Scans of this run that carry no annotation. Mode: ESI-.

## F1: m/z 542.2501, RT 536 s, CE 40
strong (>30%): 78.9578 152.9949 301.0013 542.2504
medium (5-30%): 174.9783 205.9848 262.0134 279.2379 280.0233 455.2265
weak (<5%): 96.9692 170.9312 240.8740 388.7027

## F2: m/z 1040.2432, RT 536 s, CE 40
strong (>30%): 300.9930
medium (5-30%): 78.0045 112.9855 300.8869 709.7565

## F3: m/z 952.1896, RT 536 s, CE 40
strong (>30%): 300.9904
medium (5-30%): 80.9274 119.1245 164.2092 410.7498 709.5406

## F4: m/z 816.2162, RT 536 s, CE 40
strong (>30%): 279.2357 300.9928
medium (5-30%): 127.0886 220.9262 503.6075 709.8474

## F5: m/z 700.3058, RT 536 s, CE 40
strong (>30%): 112.9844 300.9842
medium (5-30%): 63.0252 180.9732 299.7030 324.7103

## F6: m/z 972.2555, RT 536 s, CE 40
strong (>30%): 300.9879
medium (5-30%): 73.1525 89.6229 182.6032 422.5307 711.1768 863.9409

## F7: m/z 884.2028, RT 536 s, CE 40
strong (>30%): 300.9793 715.3881
medium (5-30%): 74.8880 83.0466 120.1380 211.8651 276.9385 301.0215 566.3192 710.6135 715.5181

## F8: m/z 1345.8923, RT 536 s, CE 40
strong (>30%): 213.7482 213.7742 279.2333 300.9864 766.5384
medium (5-30%): 132.9707 149.8654 159.1790 258.0854 433.8238 504.3104 837.2048 1049.8167

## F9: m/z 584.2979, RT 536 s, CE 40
strong (>30%): 174.9570 300.9925 312.2905
medium (5-30%): 74.0096 94.9469 146.9612 222.2766 243.9488 563.9736

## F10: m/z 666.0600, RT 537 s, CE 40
strong (>30%): 666.0602
medium (5-30%): 74.0062 99.9254 184.0397 221.0629 300.9989
weak (<5%): 71.9096 109.9336 179.0118 193.0667 249.0580 359.0039 499.9291 656.9545

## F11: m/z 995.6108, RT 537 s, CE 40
strong (>30%): 279.2330 476.2784
medium (5-30%): 78.9579 140.0124 196.0397 300.9679 301.0122 714.2108 721.2357 934.1599
weak (<5%): 214.0493 411.2137 875.7529

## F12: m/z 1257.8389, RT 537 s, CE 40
strong (>30%): 279.2326 476.2783
medium (5-30%): 196.0379 301.0024 476.3532 710.6082
weak (<5%): 714.1486

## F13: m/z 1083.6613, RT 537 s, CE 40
strong (>30%): 279.2363 300.9985 504.3175
medium (5-30%): 192.8375 403.1542 506.8993

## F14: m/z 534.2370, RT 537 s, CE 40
strong (>30%): 279.2329 476.2781 534.2373
medium (5-30%): 78.9578 152.9970 196.0401 300.9765
weak (<5%): 140.0123 279.2011 301.0184

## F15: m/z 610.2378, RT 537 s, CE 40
strong (>30%): 78.9579 110.9747 152.9950 300.9758 542.2465
medium (5-30%): 102.8601 279.2365 387.9575 523.3672

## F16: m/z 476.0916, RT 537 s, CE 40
strong (>30%): 78.9578 279.2327
medium (5-30%): 140.0111 152.9948 171.0054 196.0370
weak (<5%): 213.9429

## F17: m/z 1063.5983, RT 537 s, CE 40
strong (>30%): 213.8521 279.2331 300.9879 476.2792
medium (5-30%): 78.9584 158.0445 195.8818 542.9389 544.0132 544.2698 675.4550

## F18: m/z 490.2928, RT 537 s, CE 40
strong (>30%): 213.9286 279.2327 490.2946
medium (5-30%): 78.9578 210.0560 213.9030 300.9760
weak (<5%): 154.0284

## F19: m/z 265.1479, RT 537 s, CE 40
strong (>30%): 96.9589 265.1479
medium (5-30%): 214.0850 216.9886 244.9866
weak (<5%): 112.9852 178.9932

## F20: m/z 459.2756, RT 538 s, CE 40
strong (>30%): 98.0001 99.0076 161.0237 279.2332 301.0003 399.2178 459.2746
medium (5-30%): 133.0298 142.0182 159.0406 179.0719 203.0282 297.2470 299.2072 311.2436 321.2542 346.3481

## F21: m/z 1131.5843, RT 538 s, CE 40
strong (>30%): 213.9356 213.9553 213.9754 279.2378 300.9696 301.0194 476.2854 544.2722
medium (5-30%): 185.9775 213.9080 214.0030 214.0293 295.9156 527.0071 712.1676 952.3693

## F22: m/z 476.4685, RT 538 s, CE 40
strong (>30%): 78.9578 279.2328
medium (5-30%): 140.0108 152.9949 171.0056 196.0375

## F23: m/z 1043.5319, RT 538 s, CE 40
strong (>30%): 78.9587 279.2335 300.9785 476.2806 713.3390
medium (5-30%): 119.1187 139.8676 207.1727 222.9449 301.0209 548.4829

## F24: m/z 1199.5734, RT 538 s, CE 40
strong (>30%): 279.2372 300.9699 301.0280 476.2854 544.2717 713.3756
medium (5-30%): 233.9639 300.8611 501.8796 583.3809

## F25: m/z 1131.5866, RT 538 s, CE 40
strong (>30%): 78.9582 279.2368 301.0056 476.2859 711.5365
medium (5-30%): 186.9835 346.3416

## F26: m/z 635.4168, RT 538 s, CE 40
strong (>30%): 300.9839
medium (5-30%): 98.9238 106.0390 384.1760

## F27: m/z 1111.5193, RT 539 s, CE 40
strong (>30%): 279.2378 300.9904 476.2870 711.5899
medium (5-30%): 78.9584 136.0853 181.1195 278.2903 416.4518 548.8005 733.5698

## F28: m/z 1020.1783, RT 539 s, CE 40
strong (>30%): 152.9970 300.9857 711.7362
medium (5-30%): 78.9583 87.0727 789.7787 830.9175 851.5073

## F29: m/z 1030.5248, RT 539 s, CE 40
strong (>30%): 300.9847
medium (5-30%): 109.9590 112.9856 159.0562 267.7740 587.2681 711.3036

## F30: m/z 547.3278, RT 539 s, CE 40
strong (>30%): 175.0393 479.2882 547.3311
medium (5-30%): 78.9582 104.9251 133.0296 160.0179 161.0243 250.7710 280.2382 281.2429 282.2472 297.2472 301.0036 301.0238 473.2976

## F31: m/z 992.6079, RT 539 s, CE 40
strong (>30%): 213.9330 213.9534 213.9729 279.2370 300.9636 301.0130
medium (5-30%): 213.9073 213.9963 214.0258 241.0451 267.0876 315.9496 324.1298 382.6564 476.2825 540.3004 710.6455 791.0240

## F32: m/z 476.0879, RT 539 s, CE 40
strong (>30%): 78.9579 279.2329
medium (5-30%): 52.9192 96.9684 152.9949 171.0055 196.0377
weak (<5%): 140.0123 300.9851

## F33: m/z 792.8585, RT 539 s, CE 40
strong (>30%): 96.9590 293.1793 300.9937
medium (5-30%): 78.9585 159.1021 171.0077 279.2357 476.2853 711.2314 711.3537

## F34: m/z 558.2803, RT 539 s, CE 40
strong (>30%): 279.2328 490.2935
medium (5-30%): 78.9578 152.9964 210.0555 300.9778
weak (<5%): 308.0821 418.5042

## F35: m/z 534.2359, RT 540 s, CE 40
strong (>30%): 78.9577 279.2329 476.2784 534.2368
medium (5-30%): 140.0115 152.9954 171.0074 196.0392 300.9781
weak (<5%): 187.9101 196.1578 214.0495

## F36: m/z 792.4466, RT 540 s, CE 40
strong (>30%): 96.9589 293.1786 300.9772
medium (5-30%): 63.8976 78.9582 279.2340 301.0178 476.2774 598.1526 710.4414 710.5684

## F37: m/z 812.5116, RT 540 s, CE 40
strong (>30%): 96.9587 215.0474 293.1793
medium (5-30%): 133.0611 175.9582 215.0212 215.2296 300.9950 323.1631 510.3371 542.8291 593.5895

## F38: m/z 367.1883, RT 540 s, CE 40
strong (>30%): 299.2016 367.1889
medium (5-30%): 215.8541

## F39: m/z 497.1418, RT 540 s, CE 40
strong (>30%): 96.9589 293.1795
medium (5-30%): 301.0015 361.1673

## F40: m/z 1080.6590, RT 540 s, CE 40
strong (>30%): 300.9952
medium (5-30%): 79.1087 85.9278 128.8410 237.0047 279.2333 300.9344 366.0340 628.6121 711.4347 942.2895

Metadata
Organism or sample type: Triticum aestivum
Instrument: Thermo Q Exactive HF-X Orbitrap
Extract: 80% methanol
Strain: Zhoumai 22
Method: negative polarity, C18
Material: grain
Sample: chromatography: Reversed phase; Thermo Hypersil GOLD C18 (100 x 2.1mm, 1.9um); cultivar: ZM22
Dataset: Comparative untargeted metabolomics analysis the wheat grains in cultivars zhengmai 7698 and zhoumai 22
